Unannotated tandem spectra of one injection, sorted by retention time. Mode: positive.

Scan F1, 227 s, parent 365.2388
M/Z | 84.0788 | 99.0766 | 117.0910 | 119.0812 | 167.1011 | 205.1244 | 231.1363 | 247.2036 | 251.1456 | 272.0996 | 276.1578 | 303.1309 | 303.1967 | 305.2084 | 306.2200 | 307.1152 | 311.1665 | 328.2373 | 347.2101 | 363.1830 | 363.2254 | 365.2434
Rel. Int. | 13 | 12 | 13 | 19 | 20 | 14 | 12 | 14 | 17 | 16 | 34 | 17 | 46 | 100 | 36 | 14 | 13 | 12 | 12 | 16 | 12 | 65

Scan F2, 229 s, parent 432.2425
M/Z | 99.0808 | 161.1276 | 163.1462 | 177.0791 | 181.0579 | 213.0426 | 232.0998 | 260.1249 | 267.1682 | 275.1976 | 282.2084 | 304.1199 | 311.1281 | 311.2167 | 334.1438 | 351.2145 | 361.2533 | 386.2421 | 395.2797 | 396.2231 | 398.2494 | 430.2402
Rel. Int. | 48 | 40 | 38 | 31 | 56 | 31 | 34 | 30 | 30 | 35 | 28 | 86 | 40 | 100 | 31 | 33 | 35 | 46 | 38 | 34 | 52 | 53

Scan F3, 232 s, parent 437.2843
M/Z | 99.0426 | 121.0404 | 122.0270 | 177.1077 | 178.0543 | 186.0947 | 208.9645 | 231.1154 | 237.1422 | 244.0476 | 249.1089 | 259.1266 | 295.2217 | 313.0998 | 352.1152 | 377.2097 | 379.2057 | 393.2991 | 421.2530 | 433.1745 | 435.2405 | 437.2874
Rel. Int. | 8 | 9 | 9 | 14 | 8 | 5 | 5 | 5 | 6 | 5 | 7 | 7 | 6 | 5 | 6 | 8 | 5 | 5 | 9 | 5 | 13 | 100

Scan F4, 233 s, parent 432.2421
M/Z | 121.0397 | 125.0955 | 139.0476 | 139.1097 | 177.1106 | 191.1419 | 208.1201 | 226.1125 | 230.1171 | 240.1133 | 258.1148 | 259.1684 | 262.0466 | 286.1040 | 293.2180 | 304.1192 | 311.2235 | 332.2137 | 375.1826 | 414.2302 | 430.2492 | 432.2416
Rel. Int. | 6 | 5 | 6 | 5 | 8 | 5 | 5 | 5 | 5 | 22 | 14 | 5 | 5 | 10 | 19 | 12 | 7 | 6 | 5 | 10 | 7 | 100

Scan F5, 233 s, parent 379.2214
M/Z | 121.0365 | 167.1436 | 173.1301 | 177.0876 | 200.1316 | 203.1473 | 225.0844 | 233.0850 | 251.0992 | 259.0787 | 279.1494 | 289.0918 | 308.2176 | 311.1873 | 326.2298 | 331.2148 | 344.1929 | 361.2319 | 362.2317 | 363.2106 | 363.2409 | 377.1870
Rel. Int. | 40 | 26 | 18 | 54 | 16 | 20 | 24 | 16 | 20 | 20 | 21 | 29 | 100 | 23 | 21 | 24 | 25 | 39 | 18 | 20 | 36 | 36

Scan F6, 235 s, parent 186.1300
M/Z | 99.0612 | 104.8926 | 109.0627 | 117.0678 | 125.1010 | 127.0822 | 127.1672 | 139.0746 | 143.0838 | 144.9959 | 145.1048 | 153.0897 | 163.1171 | 165.1126 | 169.0169 | 181.1200 | 182.1220 | 186.1305
Rel. Int. | 15 | 11 | 24 | 16 | 13 | 16 | 6 | 8 | 13 | 12 | 23 | 15 | 100 | 13 | 15 | 13 | 11 | 41

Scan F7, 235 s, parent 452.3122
M/Z | 88.0369 | 103.0395 | 112.0478 | 133.0875 | 141.0537 | 143.1094 | 199.1313 | 223.1565 | 225.1141 | 246.1954 | 249.1482 | 251.1611 | 261.0998 | 265.1486 | 284.1784 | 287.2201 | 302.1272 | 379.2161 | 390.2377 | 434.2987 | 450.2637 | 452.3127
Rel. Int. | 26 | 19 | 21 | 33 | 23 | 23 | 32 | 25 | 79 | 25 | 25 | 100 | 19 | 28 | 22 | 23 | 36 | 21 | 33 | 35 | 25 | 88

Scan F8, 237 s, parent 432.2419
M/Z | 111.1219 | 159.1128 | 173.1204 | 174.1257 | 202.0408 | 205.1508 | 259.0903 | 261.0830 | 271.1697 | 275.1887 | 293.2065 | 295.2295 | 300.1782 | 311.2223 | 313.3040 | 315.1860 | 326.1538 | 377.2256 | 401.1324 | 414.2359 | 415.2339 | 430.3238
Rel. Int. | 33 | 21 | 21 | 26 | 29 | 29 | 20 | 19 | 17 | 20 | 44 | 18 | 15 | 100 | 14 | 19 | 14 | 18 | 22 | 60 | 30 | 29

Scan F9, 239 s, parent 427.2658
M/Z | 99.0468 | 129.0881 | 149.1245 | 154.1257 | 159.1121 | 173.1299 | 185.0705 | 186.0025 | 207.1341 | 285.1684 | 296.1564 | 298.1966 | 317.7763 | 365.2165 | 378.1734 | 384.3601 | 394.2293 | 411.2622 | 424.2725 | 425.1817 | 425.2906 | 427.2631
Rel. Int. | 8 | 8 | 5 | 7 | 6 | 7 | 7 | 10 | 8 | 6 | 7 | 6 | 6 | 7 | 7 | 7 | 5 | 5 | 11 | 9 | 27 | 100

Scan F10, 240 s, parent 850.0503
M/Z | 177.1238 | 233.9074 | 245.9412 | 267.1571 | 285.1685 | 297.9316 | 299.9283 | 340.9253 | 348.9669 | 367.1435 | 411.9425 | 471.9579 | 543.9551 | 563.9614 | 675.9682 | 675.9961 | 676.9882 | 693.9931 | 807.9999 | 808.9955 | 809.0246 | 850.0440
Rel. Int. | 8 | 5 | 6 | 4 | 5 | 4 | 8 | 5 | 5 | 5 | 5 | 4 | 4 | 6 | 5 | 5 | 8 | 4 | 100 | 8 | 6 | 27

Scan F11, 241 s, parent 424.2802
M/Z | 110.0697 | 123.0426 | 179.0168 | 180.9894 | 207.1421 | 207.1683 | 215.1315 | 233.1744 | 266.1292 | 267.2045 | 269.1828 | 291.0999 | 294.0773 | 296.0718 | 307.1541 | 339.2221 | 351.0281 | 376.2415 | 378.2764 | 409.1947 | 422.2691 | 424.2764
Rel. Int. | 15 | 8 | 10 | 13 | 18 | 13 | 9 | 16 | 18 | 18 | 13 | 9 | 10 | 18 | 13 | 10 | 10 | 9 | 11 | 10 | 13 | 100

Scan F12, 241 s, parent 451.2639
M/Z | 91.8588 | 101.0214 | 109.0647 | 119.0838 | 140.0545 | 147.0726 | 177.1251 | 180.1092 | 181.1196 | 212.1945 | 221.1544 | 231.1689 | 233.0707 | 266.0977 | 282.0932 | 335.1844 | 377.1801 | 393.2290 | 434.2550 | 435.2960 | 449.2228 | 451.2683
Rel. Int. | 11 | 16 | 12 | 17 | 11 | 12 | 16 | 11 | 12 | 16 | 12 | 11 | 20 | 12 | 14 | 47 | 12 | 12 | 13 | 16 | 21 | 100

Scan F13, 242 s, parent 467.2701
M/Z | 99.0461 | 167.0672 | 183.1039 | 193.1243 | 211.1378 | 215.0606 | 233.1120 | 251.1261 | 265.1534 | 283.1847 | 293.2173 | 325.2015 | 347.1689 | 355.1731 | 369.2189 | 422.2701 | 427.2614 | 430.2748 | 431.3037 | 449.2554 | 465.2759 | 467.2725
Rel. Int. | 5 | 5 | 6 | 5 | 8 | 5 | 5 | 30 | 6 | 7 | 5 | 6 | 5 | 5 | 7 | 5 | 5 | 7 | 5 | 22 | 12 | 100

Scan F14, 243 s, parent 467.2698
M/Z | 123.0276 | 133.0868 | 136.0837 | 141.0886 | 219.0971 | 233.1976 | 247.0834 | 257.1025 | 265.1508 | 267.1185 | 293.1989 | 310.1639 | 317.1846 | 327.2028 | 341.1517 | 351.1818 | 384.2202 | 408.2136 | 447.2693 | 449.2682 | 450.2701 | 467.2715
Rel. Int. | 10 | 11 | 9 | 11 | 8 | 12 | 9 | 8 | 9 | 9 | 13 | 11 | 12 | 9 | 8 | 13 | 9 | 10 | 10 | 20 | 10 | 100

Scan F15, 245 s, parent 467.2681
M/Z | 121.0424 | 123.0420 | 159.1154 | 208.1369 | 235.2014 | 251.0830 | 251.1201 | 272.2000 | 275.2000 | 289.1114 | 306.1885 | 307.1658 | 317.2178 | 325.2010 | 345.1265 | 349.1561 | 366.2554 | 422.2547 | 449.2553 | 451.2756 | 465.2740 | 467.2710
Rel. Int. | 6 | 8 | 6 | 11 | 8 | 6 | 7 | 8 | 8 | 6 | 6 | 7 | 6 | 6 | 6 | 6 | 8 | 6 | 8 | 6 | 12 | 100

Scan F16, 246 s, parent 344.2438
M/Z | 85.0385 | 109.1025 | 111.0808 | 135.1155 | 147.1126 | 163.0798 | 164.0759 | 178.1256 | 180.0716 | 193.1259 | 201.1482 | 224.1269 | 233.1881 | 240.1630 | 242.1326 | 251.1991 | 280.2346 | 284.1450 | 308.2259 | 326.2287 | 327.2291 | 338.0960
Rel. Int. | 12 | 15 | 12 | 24 | 15 | 11 | 13 | 12 | 12 | 12 | 12 | 12 | 20 | 38 | 13 | 100 | 12 | 13 | 61 | 40 | 17 | 12

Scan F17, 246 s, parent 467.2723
M/Z | 95.0474 | 126.0522 | 133.0960 | 177.1101 | 179.0637 | 185.1126 | 195.1324 | 210.1076 | 211.1282 | 240.2018 | 244.1067 | 251.1179 | 281.1288 | 298.2068 | 311.2223 | 429.2915 | 449.2654 | 450.2617 | 465.0495 | 465.2347 | 465.2723 | 467.2690
Rel. Int. | 6 | 7 | 7 | 11 | 7 | 9 | 7 | 9 | 7 | 9 | 7 | 13 | 10 | 8 | 9 | 8 | 13 | 9 | 8 | 9 | 7 | 100

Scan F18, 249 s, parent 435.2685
M/Z | 104.0727 | 143.1036 | 189.0482 | 209.0752 | 213.1178 | 221.0802 | 235.1254 | 258.0464 | 259.1988 | 271.0921 | 293.1270 | 333.1760 | 341.1877 | 361.1383 | 389.1989 | 405.1788 | 415.2447 | 417.2265 | 433.1933 | 433.2269 | 433.2530 | 435.2693
Rel. Int. | 12 | 13 | 11 | 11 | 9 | 11 | 10 | 9 | 10 | 11 | 11 | 10 | 17 | 9 | 10 | 11 | 13 | 10 | 22 | 16 | 22 | 100

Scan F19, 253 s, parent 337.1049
M/Z | 99.0415 | 107.0854 | 149.0582 | 157.1059 | 177.0921 | 184.0259 | 193.0768 | 207.1420 | 225.1388 | 241.1572 | 259.1634 | 279.2148 | 289.0002 | 292.2315 | 293.2117 | 309.1607 | 312.1922 | 320.2065 | 321.1717 | 335.1610 | 335.1899 | 337.1089
Rel. Int. | 37 | 25 | 23 | 32 | 30 | 20 | 29 | 27 | 27 | 21 | 30 | 19 | 22 | 30 | 43 | 32 | 19 | 39 | 30 | 23 | 20 | 100

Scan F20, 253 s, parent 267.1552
M/Z | 97.1028 | 123.1196 | 135.1135 | 162.1433 | 194.0864 | 228.2288 | 248.1392 | 249.1848 | 251.2389
Rel. Int. | 70 | 100 | 74 | 61 | 22 | 24 | 49 | 94 | 45

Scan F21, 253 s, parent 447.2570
M/Z | 128.1202 | 132.1006 | 165.0881 | 217.1924 | 266.1685 | 271.2027 | 282.1766 | 287.2008 | 310.2423 | 311.1807 | 331.1075 | 340.2287 | 365.2063 | 384.2440 | 388.2536 | 412.2885 | 429.3029 | 430.2009 | 431.2695 | 432.3167 | 445.2647 | 447.2516
Rel. Int. | 13 | 16 | 12 | 14 | 21 | 13 | 15 | 12 | 14 | 15 | 17 | 15 | 14 | 13 | 18 | 12 | 17 | 17 | 16 | 21 | 22 | 100

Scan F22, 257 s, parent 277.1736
M/Z | 91.0513 | 93.0701 | 107.0633 | 115.0406 | 115.0735 | 151.1321 | 152.0643 | 160.1101 | 166.0879 | 170.9559 | 181.1541 | 189.1139 | 199.1367 | 217.1418 | 218.1429 | 220.1252 | 233.1283 | 258.0648 | 258.2249 | 259.0848 | 275.1906
Rel. Int. | 23 | 11 | 10 | 21 | 13 | 17 | 20 | 20 | 40 | 16 | 4 | 14 | 48 | 100 | 9 | 16 | 16 | 12 | 17 | 19 | 10

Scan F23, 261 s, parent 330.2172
M/Z | 136.0820 | 150.0959 | 151.1052 | 163.1059 | 175.1152 | 182.0906 | 190.0674 | 193.0102 | 199.1141 | 219.1768 | 238.2572 | 244.1377 | 257.1963 | 273.1107 | 276.1968 | 277.0891 | 284.2174 | 286.2374 | 294.2501 | 313.2065 | 328.2306 | 330.2157
Rel. Int. | 9 | 7 | 10 | 9 | 8 | 19 | 7 | 9 | 11 | 11 | 10 | 7 | 12 | 8 | 8 | 7 | 26 | 7 | 10 | 12 | 7 | 100

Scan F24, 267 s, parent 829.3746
M/Z | 81.0294 | 99.0453 | 134.0683 | 169.0309 | 220.1496 | 243.0474 | 251.0312 | 255.2315 | 256.2372 | 259.1490 | 261.0650 | 377.0740 | 378.0855 | 389.2693 | 395.0876 | 509.3347 | 522.1544 | 557.1278 | 558.1272 | 585.3704 | 648.3681 | 734.3854
Rel. Int. | 17 | 18 | 17 | 16 | 22 | 82 | 15 | 61 | 21 | 19 | 15 | 100 | 15 | 15 | 33 | 15 | 15 | 70 | 25 | 15 | 15 | 15

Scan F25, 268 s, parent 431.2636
M/Z | 95.0848 | 118.0552 | 122.0427 | 123.0428 | 174.0824 | 187.1463 | 215.1870 | 253.1735 | 255.2329 | 274.1336 | 277.2136 | 290.2277 | 299.1332 | 353.2199 | 373.2646 | 377.2664 | 395.2755 | 412.3003 | 413.2486 | 415.1971 | 429.2325 | 431.2631
Rel. Int. | 19 | 22 | 16 | 15 | 13 | 23 | 15 | 16 | 16 | 15 | 15 | 15 | 19 | 14 | 15 | 15 | 15 | 35 | 30 | 16 | 21 | 100

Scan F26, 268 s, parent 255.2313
M/Z | 101.0579 | 107.0834 | 111.1189 | 115.0807 | 125.0939 | 135.1224 | 139.1116 | 149.1344 | 153.1257 | 157.1224 | 163.1392 | 174.0623 | 185.1455 | 195.1365 | 199.1700 | 213.0675 | 219.2121 | 220.2181 | 237.1051 | 237.2181 | 238.2074 | 255.2282
Rel. Int. | 18 | 19 | 45 | 16 | 29 | 24 | 45 | 27 | 14 | 16 | 17 | 14 | 14 | 45 | 15 | 15 | 100 | 17 | 17 | 75 | 16 | 60

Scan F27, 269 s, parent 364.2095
M/Z | 97.1036 | 109.1028 | 123.0767 | 151.1078 | 159.1173 | 191.1079 | 222.9328 | 249.1947 | 296.2520 | 303.1893 | 305.2070 | 313.1092 | 320.2569 | 331.2188 | 333.1401 | 337.1774 | 341.2300 | 346.2112 | 348.1748 | 362.2928 | 364.2137
Rel. Int. | 16 | 14 | 10 | 11 | 12 | 12 | 5 | 8 | 12 | 12 | 11 | 8 | 9 | 12 | 18 | 11 | 12 | 8 | 7 | 12 | 100

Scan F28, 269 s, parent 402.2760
M/Z | 106.0433 | 156.0753 | 166.1191 | 170.0758 | 181.0674 | 190.0887 | 194.1200 | 215.0811 | 226.2157 | 233.0989 | 248.2272 | 257.2314 | 270.2411 | 302.0857 | 313.2028 | 319.1915 | 340.2786 | 350.2475 | 358.2863 | 385.2366 | 387.3060 | 402.2744
Rel. Int. | 14 | 16 | 16 | 21 | 15 | 17 | 20 | 16 | 100 | 19 | 21 | 15 | 22 | 16 | 20 | 14 | 31 | 19 | 24 | 18 | 26 | 86

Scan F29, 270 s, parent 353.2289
M/Z | 97.0668 | 99.0434 | 121.0988 | 131.0882 | 163.1111 | 167.0709 | 205.1199 | 205.1557 | 221.1172 | 245.1951 | 301.1759 | 303.2039 | 304.0929 | 321.1842 | 333.2026 | 335.0881 | 337.1609 | 351.2029 | 351.2596 | 353.2291
Rel. Int. | 34 | 15 | 12 | 20 | 14 | 12 | 13 | 14 | 8 | 4 | 14 | 5 | 6 | 11 | 7 | 7 | 10 | 60 | 15 | 100

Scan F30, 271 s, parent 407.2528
M/Z | 95.0461 | 101.0587 | 111.0436 | 123.0524 | 123.1181 | 139.0499 | 143.1062 | 159.0799 | 229.0632 | 251.1625 | 297.1928 | 349.2249 | 372.2784 | 387.2441 | 389.2012 | 389.2320 | 393.1201 | 405.1990 | 405.2258 | 405.2689 | 405.2937 | 407.2539
Rel. Int. | 5 | 4 | 11 | 4 | 4 | 13 | 4 | 3 | 4 | 4 | 4 | 5 | 3 | 4 | 6 | 5 | 5 | 3 | 5 | 6 | 5 | 100

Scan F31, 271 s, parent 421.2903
M/Z | 143.1044 | 148.0611 | 149.0244 | 160.1225 | 170.0990 | 173.0803 | 196.1011 | 259.2162 | 283.0937 | 310.2498 | 340.1864 | 341.1433 | 364.2356 | 377.1434 | 380.2389 | 402.3005 | 403.2774 | 405.2704 | 419.2296 | 419.2678 | 419.2921 | 421.2952
Rel. Int. | 9 | 12 | 16 | 12 | 18 | 10 | 12 | 9 | 17 | 10 | 17 | 9 | 10 | 11 | 13 | 10 | 13 | 9 | 9 | 12 | 11 | 100

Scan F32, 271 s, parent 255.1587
M/Z | 93.0692 | 125.0927 | 139.0687 | 149.1347 | 151.1489 | 166.1197 | 171.1310 | 185.1678 | 195.1349 | 196.1437 | 200.1087 | 209.1407 | 219.1420 | 219.2105 | 220.2010 | 230.9883 | 237.1428 | 237.2222 | 238.2303 | 239.1407 | 255.1612
Rel. Int. | 14 | 16 | 19 | 21 | 25 | 16 | 12 | 16 | 35 | 26 | 18 | 17 | 14 | 29 | 16 | 18 | 17 | 100 | 10 | 15 | 60

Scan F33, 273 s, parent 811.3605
M/Z | 127.0371 | 145.0399 | 181.0471 | 215.0153 | 215.0543 | 233.0269 | 237.2234 | 243.0492 | 271.0783 | 275.0409 | 341.0493 | 359.0614 | 360.0594 | 377.0667 | 391.1696 | 501.3177 | 503.1003 | 504.1035 | 505.1128 | 521.1068 | 539.1281 | 540.1353
Rel. Int. | 12 | 8 | 8 | 30 | 9 | 74 | 9 | 100 | 13 | 14 | 17 | 95 | 18 | 52 | 7 | 8 | 18 | 15 | 17 | 36 | 51 | 20

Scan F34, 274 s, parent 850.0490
M/Z | 176.9674 | 187.0779 | 203.1420 | 236.9545 | 242.1494 | 245.9313 | 252.1174 | 258.9800 | 309.9660 | 431.9533 | 445.1456 | 474.9661 | 477.0533 | 543.9590 | 563.9576 | 583.9731 | 655.9937 | 675.9816 | 808.0009 | 809.0006 | 809.9987 | 850.0519
Rel. Int. | 5 | 6 | 6 | 5 | 5 | 6 | 5 | 6 | 6 | 7 | 6 | 6 | 5 | 9 | 5 | 8 | 8 | 9 | 100 | 22 | 8 | 29

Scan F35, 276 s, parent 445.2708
M/Z | 85.0651 | 109.0989 | 111.0791 | 121.0999 | 132.1021 | 141.0891 | 147.1151 | 149.0616 | 194.0983 | 206.0449 | 237.1475 | 240.2328 | 259.1225 | 259.1913 | 280.2251 | 307.2767 | 400.2909 | 430.3727 | 443.2486 | 443.3055 | 443.3464 | 445.2744
Rel. Int. | 23 | 25 | 27 | 34 | 21 | 28 | 24 | 20 | 39 | 43 | 20 | 78 | 23 | 28 | 20 | 26 | 91 | 27 | 23 | 23 | 23 | 100

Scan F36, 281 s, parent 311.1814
M/Z | 106.0521 | 115.0423 | 117.0930 | 123.1143 | 163.1509 | 167.1450 | 189.1604 | 219.1659 | 219.2152 | 225.1668 | 235.2075 | 237.1414 | 247.1984 | 249.2216 | 275.2085 | 281.2498 | 294.2468 | 295.1965 | 295.2303 | 309.1551 | 309.2003 | 311.1819
Rel. Int. | 10 | 12 | 12 | 9 | 10 | 8 | 11 | 11 | 8 | 8 | 8 | 8 | 9 | 8 | 8 | 11 | 11 | 10 | 12 | 8 | 15 | 100

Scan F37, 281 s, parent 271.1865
M/Z | 93.0752 | 95.0875 | 133.1014 | 137.1371 | 138.1277 | 153.0823 | 153.1236 | 155.1406 | 211.2108 | 229.2111 | 230.2204 | 235.1730 | 236.2370 | 240.2290 | 241.2360 | 245.1065 | 247.2285 | 248.9948 | 252.2330 | 253.1385 | 255.2449 | 271.1900
Rel. Int. | 21 | 34 | 17 | 26 | 5 | 13 | 10 | 24 | 14 | 17 | 12 | 23 | 14 | 100 | 15 | 13 | 7 | 14 | 6 | 15 | 6 | 18

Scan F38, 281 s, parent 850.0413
M/Z | 119.0896 | 197.1126 | 241.0996 | 249.8992 | 299.9245 | 356.1562 | 394.2152 | 398.0722 | 423.2344 | 432.9189 | 452.9310 | 459.1586 | 477.2529 | 478.0995 | 554.3420 | 560.3047 | 655.9963 | 675.9763 | 808.0037 | 809.0011 | 810.0013 | 850.0426
Rel. Int. | 6 | 7 | 8 | 7 | 6 | 6 | 7 | 6 | 9 | 6 | 9 | 6 | 7 | 7 | 7 | 6 | 9 | 38 | 100 | 21 | 6 | 42

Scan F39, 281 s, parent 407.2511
M/Z | 105.0577 | 139.0525 | 152.0766 | 153.0527 | 163.0730 | 165.0946 | 184.0650 | 207.0979 | 215.1094 | 239.0148 | 251.0271 | 269.2112 | 286.2077 | 303.2382 | 315.1491 | 320.1837 | 375.2859 | 387.2373 | 387.2888 | 388.2466 | 405.2553 | 407.2527
Rel. Int. | 16 | 12 | 4 | 5 | 5 | 4 | 4 | 4 | 4 | 4 | 5 | 4 | 4 | 4 | 4 | 5 | 5 | 6 | 4 | 4 | 16 | 100

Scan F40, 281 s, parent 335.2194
M/Z | 157.1037 | 167.0670 | 178.0828 | 207.1708 | 211.0965 | 215.1233 | 216.9816 | 217.1111 | 219.1280 | 226.1004 | 230.2006 | 273.1340 | 289.1842 | 290.1594 | 299.1947 | 311.1934 | 312.2033 | 317.1099 | 324.9730 | 333.2023 | 335.2173
Rel. Int. | 5 | 6 | 2 | 4 | 3 | 2 | 5 | 7 | 1 | 5 | 7 | 4 | 3 | 4 | 7 | 5 | 4 | 4 | 4 | 11 | 100

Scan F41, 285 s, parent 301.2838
M/Z | 240.2281 | 241.2316 | 284.2578 | 301.2805
Rel. Int. | 100 | 16 | 2 | 82

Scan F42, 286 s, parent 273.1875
M/Z | 97.0972 | 117.0578 | 123.1208 | 158.0925 | 193.1808 | 201.1831 | 231.2415 | 239.2049 | 254.2457 | 256.2628 | 273.1909
Rel. Int. | 8 | 17 | 10 | 13 | 10 | 10 | 9 | 9 | 5 | 10 | 100

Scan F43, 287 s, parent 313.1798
M/Z | 95.0827 | 108.0562 | 151.1160 | 164.9244 | 221.1524 | 231.1242 | 232.1688 | 252.2317 | 259.1963 | 270.2395 | 271.2346 | 277.2220 | 279.1928 | 295.2144 | 311.1366 | 311.2277 | 313.1831
Rel. Int. | 11 | 9 | 12 | 12 | 10 | 8 | 10 | 43 | 10 | 15 | 10 | 8 | 13 | 31 | 7 | 12 | 100

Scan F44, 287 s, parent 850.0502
M/Z | 177.1100 | 221.1582 | 247.9362 | 248.9181 | 319.9453 | 321.9429 | 327.9770 | 368.9742 | 391.9693 | 431.9463 | 436.9386 | 465.2529 | 539.2971 | 563.9641 | 592.0434 | 655.9782 | 675.9808 | 677.9792 | 807.9988 | 809.0142 | 810.0261 | 850.0596
Rel. Int. | 4 | 5 | 6 | 6 | 8 | 5 | 6 | 5 | 4 | 5 | 4 | 4 | 4 | 5 | 4 | 7 | 12 | 7 | 100 | 8 | 5 | 42

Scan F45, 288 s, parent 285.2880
M/Z | 105.0359 | 125.1144 | 129.0533 | 143.0676 | 153.0863 | 161.1379 | 199.1371 | 225.1828 | 227.0700 | 229.1968 | 236.1432 | 240.0629 | 240.2325 | 241.2318 | 243.2295 | 248.2059 | 254.0909 | 261.2373 | 265.2165 | 267.1951 | 268.2488 | 283.2576
Rel. Int. | 12 | 15 | 8 | 15 | 15 | 10 | 15 | 14 | 13 | 13 | 11 | 9 | 100 | 9 | 10 | 12 | 9 | 7 | 9 | 20 | 4 | 13

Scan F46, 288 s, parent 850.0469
M/Z | 179.1101 | 227.9306 | 235.0960 | 245.9402 | 298.9349 | 319.9367 | 328.9907 | 333.1859 | 339.2036 | 357.9552 | 359.9411 | 360.2222 | 451.9551 | 543.9431 | 563.9626 | 564.9686 | 628.0167 | 631.3163 | 675.9891 | 808.0028 | 808.9968 | 850.0451
Rel. Int. | 5 | 6 | 4 | 6 | 4 | 15 | 5 | 4 | 4 | 4 | 5 | 3 | 8 | 6 | 12 | 6 | 6 | 5 | 9 | 100 | 17 | 27

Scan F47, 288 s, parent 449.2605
M/Z | 113.0218 | 121.0363 | 137.1205 | 139.0484 | 185.1370 | 187.1451 | 223.0958 | 235.1159 | 252.1389 | 286.0616 | 288.1394 | 295.2231 | 318.2195 | 333.2391 | 389.3216 | 404.3293 | 416.2601 | 430.2444 | 431.2487 | 432.2699 | 447.2828 | 449.2658
Rel. Int. | 8 | 9 | 9 | 8 | 8 | 7 | 9 | 8 | 7 | 10 | 7 | 7 | 7 | 10 | 7 | 9 | 10 | 9 | 24 | 7 | 22 | 100

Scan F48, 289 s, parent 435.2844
M/Z | 93.0678 | 99.0401 | 116.0706 | 139.0435 | 155.0105 | 159.1100 | 183.1070 | 198.1158 | 217.0773 | 221.1166 | 261.2259 | 270.1858 | 297.1601 | 341.2008 | 355.2494 | 373.2704 | 398.2187 | 410.9834 | 415.2719 | 416.2751 | 433.2263 | 433.2666
Rel. Int. | 25 | 34 | 33 | 30 | 26 | 31 | 35 | 37 | 26 | 30 | 22 | 25 | 33 | 21 | 22 | 100 | 34 | 34 | 43 | 42 | 58 | 94

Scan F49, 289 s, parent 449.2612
M/Z | 111.0794 | 121.0420 | 123.0407 | 163.0772 | 167.1320 | 183.1041 | 187.1554 | 196.1015 | 247.1953 | 248.1628 | 260.1525 | 289.1641 | 290.1735 | 352.1735 | 387.2997 | 402.2982 | 405.1888 | 431.2509 | 432.3184 | 447.2346 | 447.2732 | 449.2679
Rel. Int. | 9 | 12 | 8 | 10 | 9 | 10 | 9 | 9 | 9 | 11 | 10 | 8 | 8 | 8 | 12 | 8 | 10 | 16 | 8 | 34 | 12 | 100

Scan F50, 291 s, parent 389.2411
M/Z | 95.0490 | 114.0571 | 116.0650 | 166.0829 | 167.0367 | 193.1190 | 217.1382 | 229.1261 | 244.1291 | 271.2762 | 274.2553 | 304.2168 | 321.1930 | 323.2278 | 334.2848 | 352.2779 | 352.3058 | 353.2297 | 370.3155 | 371.2307 | 387.2087 | 387.3166
Rel. Int. | 33 | 28 | 34 | 29 | 34 | 27 | 23 | 31 | 39 | 27 | 24 | 37 | 32 | 25 | 33 | 100 | 57 | 49 | 26 | 30 | 27 | 26

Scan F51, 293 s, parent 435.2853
M/Z | 92.9984 | 118.0828 | 122.0272 | 139.0480 | 179.0477 | 213.0861 | 219.0969 | 231.1415 | 262.1432 | 282.1470 | 308.1375 | 347.1905 | 375.1997 | 398.1826 | 401.3092 | 403.0599 | 403.1152 | 416.2231 | 417.2595 | 433.1538 | 433.2558 | 435.2839
Rel. Int. | 10 | 18 | 9 | 17 | 10 | 11 | 10 | 10 | 11 | 10 | 11 | 13 | 13 | 10 | 10 | 9 | 17 | 11 | 11 | 20 | 34 | 100

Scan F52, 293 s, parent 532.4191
M/Z | 107.0468 | 155.1035 | 204.0870 | 239.1466 | 243.1312 | 243.1577 | 250.2515 | 262.2499 | 280.2645 | 283.2180 | 298.2725 | 299.2797 | 303.0383 | 316.2857 | 317.2889 | 318.2934 | 330.2025 | 377.2252 | 385.0356 | 476.3169 | 486.1972 | 529.3469
Rel. Int. | 13 | 18 | 13 | 14 | 13 | 13 | 20 | 17 | 100 | 12 | 21 | 29 | 19 | 95 | 45 | 25 | 14 | 13 | 15 | 14 | 11 | 13

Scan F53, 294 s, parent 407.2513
M/Z | 95.0831 | 98.0597 | 109.0976 | 110.0673 | 111.0425 | 121.0413 | 139.0504 | 145.0994 | 151.1105 | 167.1019 | 171.1412 | 206.2021 | 215.1786 | 270.1986 | 308.1606 | 311.1464 | 317.2151 | 387.1989 | 389.2430 | 390.2448 | 405.2217 | 407.2513
Rel. Int. | 2 | 2 | 2 | 2 | 3 | 12 | 4 | 2 | 2 | 2 | 3 | 2 | 2 | 2 | 2 | 2 | 2 | 2 | 19 | 8 | 4 | 100

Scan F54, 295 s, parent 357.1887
M/Z | 107.0843 | 111.1168 | 163.0677 | 192.1430 | 221.2326 | 239.1999 | 254.2469 | 255.2513 | 256.2530 | 269.1350 | 272.1649 | 273.1788 | 276.2133 | 293.1784 | 299.1438 | 299.2614 | 319.2312 | 341.1940 | 341.2481 | 341.2684 | 355.2873 | 357.1864
Rel. Int. | 2 | 3 | 3 | 2 | 3 | 3 | 33 | 4 | 2 | 2 | 3 | 2 | 2 | 2 | 2 | 2 | 2 | 2 | 2 | 2 | 6 | 100

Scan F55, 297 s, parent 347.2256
M/Z | 135.1153 | 143.1060 | 150.0957 | 170.0853 | 197.1933 | 219.0516 | 221.1465 | 231.0747 | 246.2130 | 252.9914 | 277.2117 | 283.1435 | 287.1939 | 293.1795 | 306.2589 | 310.3157 | 322.1650 | 327.2571 | 329.2098 | 345.1994 | 345.2864 | 347.2260
Rel. Int. | 6 | 7 | 5 | 9 | 7 | 6 | 6 | 7 | 8 | 6 | 9 | 8 | 13 | 6 | 5 | 7 | 7 | 8 | 7 | 13 | 8 | 100

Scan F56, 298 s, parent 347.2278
M/Z | 107.0921 | 121.0676 | 147.1143 | 149.1258 | 166.1213 | 169.1182 | 203.1777 | 227.1992 | 257.1652 | 271.1554 | 287.1978 | 303.1945 | 310.3137 | 311.2952 | 313.2207 | 328.3308 | 330.2133 | 345.1911 | 345.2690 | 347.2297
Rel. Int. | 8 | 3 | 3 | 1 | 3 | 4 | 5 | 1 | 7 | 3 | 10 | 3 | 2 | 4 | 3 | 8 | 2 | 3 | 2 | 100

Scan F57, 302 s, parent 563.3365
M/Z | 108.0847 | 135.1156 | 156.0764 | 161.1298 | 187.1138 | 191.0770 | 233.1468 | 251.2047 | 265.1347 | 272.1881 | 308.1179 | 347.2197 | 359.2202 | 378.2167 | 403.2503 | 462.2841 | 503.2949 | 515.2602 | 525.2624 | 561.3388 | 561.3937 | 563.3400
Rel. Int. | 8 | 6 | 8 | 10 | 11 | 12 | 10 | 7 | 7 | 8 | 6 | 15 | 8 | 8 | 10 | 11 | 7 | 10 | 9 | 42 | 10 | 100

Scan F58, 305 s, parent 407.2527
M/Z | 93.0446 | 115.0398 | 121.0396 | 122.0436 | 147.1182 | 149.0135 | 163.1432 | 164.9239 | 165.0631 | 165.1614 | 189.1275 | 191.1792 | 233.1953 | 255.0758 | 307.1799 | 334.1588 | 367.2538 | 383.1883 | 389.2367 | 390.2420 | 405.1518 | 407.2510
Rel. Int. | 1 | 2 | 12 | 2 | 1 | 2 | 3 | 1 | 3 | 2 | 2 | 1 | 2 | 1 | 3 | 2 | 2 | 1 | 13 | 7 | 3 | 100

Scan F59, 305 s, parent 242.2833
M/Z | 97.0637 | 99.0439 | 103.0721 | 174.0002 | 184.0385 | 195.1436 | 201.2005 | 215.1187 | 225.1585 | 225.2209 | 242.2812
Rel. Int. | 1 | 4 | 4 | 4 | 4 | 7 | 9 | 3 | 4 | 2 | 100

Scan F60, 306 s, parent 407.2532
M/Z | 93.0681 | 121.0392 | 127.1101 | 133.0631 | 143.0906 | 147.1213 | 163.1105 | 167.1080 | 209.1943 | 215.1504 | 259.1346 | 299.1678 | 313.1049 | 329.2000 | 346.1987 | 350.2451 | 371.2595 | 389.2462 | 390.2478 | 405.2199 | 405.2617 | 407.2549
Rel. Int. | 6 | 16 | 5 | 6 | 5 | 6 | 5 | 6 | 5 | 7 | 5 | 8 | 5 | 5 | 6 | 5 | 6 | 23 | 7 | 8 | 21 | 100

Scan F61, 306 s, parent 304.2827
M/Z | 106.0633 | 107.0850 | 131.0791 | 137.1049 | 143.1036 | 153.0897 | 174.1055 | 203.1261 | 229.1632 | 243.1181 | 250.2532 | 265.0999 | 268.2564 | 269.2004 | 285.2017 | 285.2283 | 286.2688 | 287.2925 | 302.1942 | 302.2841 | 304.2800
Rel. Int. | 9 | 11 | 7 | 9 | 8 | 5 | 7 | 10 | 8 | 7 | 5 | 6 | 8 | 3 | 8 | 4 | 16 | 10 | 6 | 3 | 100

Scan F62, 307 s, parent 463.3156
M/Z | 91.0557 | 145.1058 | 167.1654 | 171.1389 | 197.1335 | 223.1004 | 224.9708 | 239.1348 | 247.1317 | 249.2405 | 263.1980 | 281.2122 | 286.2198 | 287.1369 | 291.1973 | 321.0563 | 335.2201 | 393.2870 | 419.2875 | 445.2961 | 446.3126 | 463.3116
Rel. Int. | 21 | 19 | 11 | 25 | 10 | 20 | 14 | 11 | 10 | 15 | 13 | 11 | 15 | 10 | 12 | 13 | 10 | 12 | 18 | 61 | 17 | 100

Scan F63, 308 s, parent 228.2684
M/Z | 103.0739 | 111.1180 | 117.0920 | 139.0748 | 209.1207 | 228.2651
Rel. Int. | 10 | 5 | 8 | 6 | 7 | 100

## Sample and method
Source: Homo sapiens
Instrument: maXis
Preparation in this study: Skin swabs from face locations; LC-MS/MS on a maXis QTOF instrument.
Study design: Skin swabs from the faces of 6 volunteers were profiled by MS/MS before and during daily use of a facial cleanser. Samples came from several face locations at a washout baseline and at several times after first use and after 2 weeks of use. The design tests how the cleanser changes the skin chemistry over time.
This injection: material: facial skin swab; treatment: Colgate facial cleanser; time: day 14, 4 hours after use
Dataset: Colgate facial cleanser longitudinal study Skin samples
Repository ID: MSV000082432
